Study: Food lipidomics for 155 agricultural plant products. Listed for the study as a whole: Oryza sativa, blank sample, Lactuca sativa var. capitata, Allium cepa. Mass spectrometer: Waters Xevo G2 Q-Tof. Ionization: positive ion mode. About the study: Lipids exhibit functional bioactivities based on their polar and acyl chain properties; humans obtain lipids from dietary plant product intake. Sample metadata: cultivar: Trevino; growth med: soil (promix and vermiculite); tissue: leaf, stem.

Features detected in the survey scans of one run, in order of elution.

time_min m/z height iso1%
0.51 270.2019 5.2e2 -
0.51 365.1340 4.7e2 -
0.51 209.1503 3.9e2 -
0.52 344.1655 4.7e2 -
0.53 149.0244 6.1e2 -
0.53 137.1304 4.3e2 -
0.53 199.1820 4.3e2 -
0.53 225.0933 3.5e2 -
0.54 188.9590 7.9e2 -
0.54 249.2063 6.1e2 -
0.54 351.2570 3.4e2 -
0.54 275.2008 7.4e2 -
0.54 197.0016 3.7e2 -
0.55 344.1586 6.6e2 -
0.55 190.9591 7.8e2 -
0.55 204.1382 4.0e2 -
0.55 270.2089 4.2e2 -
0.55 169.1278 4.2e2 -
0.56 147.9325 7.8e2 -
0.56 155.9758 4.1e2 -
0.57 257.1887 5.6e2 -
0.58 275.2079 5.5e2 -
0.58 146.9807 5.1e2 -
0.59 118.0856 3.3e2 -
0.59 190.9611 4.3e2 -
0.60 190.9568 5.3e2 -
0.60 344.1567 4.7e2 -
0.60 268.1842 4.3e2 -
0.61 257.1916 6.4e2 -
0.61 275.2023 6.0e2 -
0.61 268.1933 6.2e2 -
0.62 144.9837 8.8e2 -
0.62 170.1325 4.2e2 -
0.62 105.9552 3.2e2 -
0.64 170.1269 3.2e2 -
0.65 207.1602 5.0e2 -
0.65 171.1468 3.8e2 -
0.66 170.1336 3.8e2 -
0.67 197.1556 3.4e2 -
0.68 268.1959 8.3e2 -
0.69 179.1441 6.0e2 -
0.70 339.1633 9.5e2 -
0.71 225.1962 1.4e3 -
0.71 275.1992 4.6e2 -
0.71 146.9819 4.5e2 -
0.71 343.2302 3.5e2 -
0.72 155.9750 4.1e2 -
0.72 171.1510 3.7e2 -
0.72 188.9546 4.9e2 -
0.72 149.0229 4.7e2 -
0.72 190.9559 4.6e2 -
0.72 241.2028 3.2e2 -
0.73 188.9610 7.1e2 -
0.73 329.1381 1.0e3 -
0.73 218.1511 8.2e2 -
0.73 197.0015 4.7e2 -
0.74 214.1524 6.1e2 -
0.74 118.0873 5.2e2 -
0.74 170.1328 4.0e2 -
0.75 185.1118 5.1e2 -
0.75 257.1630 3.5e2 -
0.76 288.2906 1.3e3 -
0.76 343.2261 4.2e2 -
0.77 170.1287 4.0e2 -
0.78 329.1323 4.3e2 -
0.79 184.1031 3.7e2 -
0.80 182.9878 6.5e2 -
0.80 185.1081 5.9e2 18
0.81 199.1658 3.2e2 -
0.82 289.2970 4.2e2 -
0.83 225.1862 4.8e2 -
0.83 257.1631 3.6e2 -
0.83 146.9783 3.2e2 -
0.84 161.1351 4.4e2 -
0.85 144.9834 8.6e2 -
0.85 329.1405 4.2e2 -
0.85 225.1448 3.6e2 -
0.86 225.1834 1.3e3 -
0.86 293.2130 1.2e3 -
0.86 155.9755 3.5e2 -
0.87 185.1120 3.3e2 -
0.87 149.0237 3.2e2 -
0.87 294.2157 7.0e2 -
0.88 324.2381 9.1e2 -
0.88 170.1293 6.0e2 -
0.88 197.0035 4.9e2 -
0.88 243.1964 3.4e2 -
0.89 188.9584 6.0e2 -
0.89 179.1422 5.1e2 21
0.89 171.1531 4.1e2 -
0.89 244.2637 3.2e2 -
0.90 275.2001 5.1e2 -
0.90 190.9588 4.9e2 -
0.90 179.1468 4.5e2 -
0.90 135.1181 4.4e2 -
0.90 153.1300 3.7e2 -
0.92 209.1910 3.4e2 -
0.92 229.1636 3.2e2 -
0.92 149.9323 7.5e2 -
0.93 293.2111 1.0e3 -
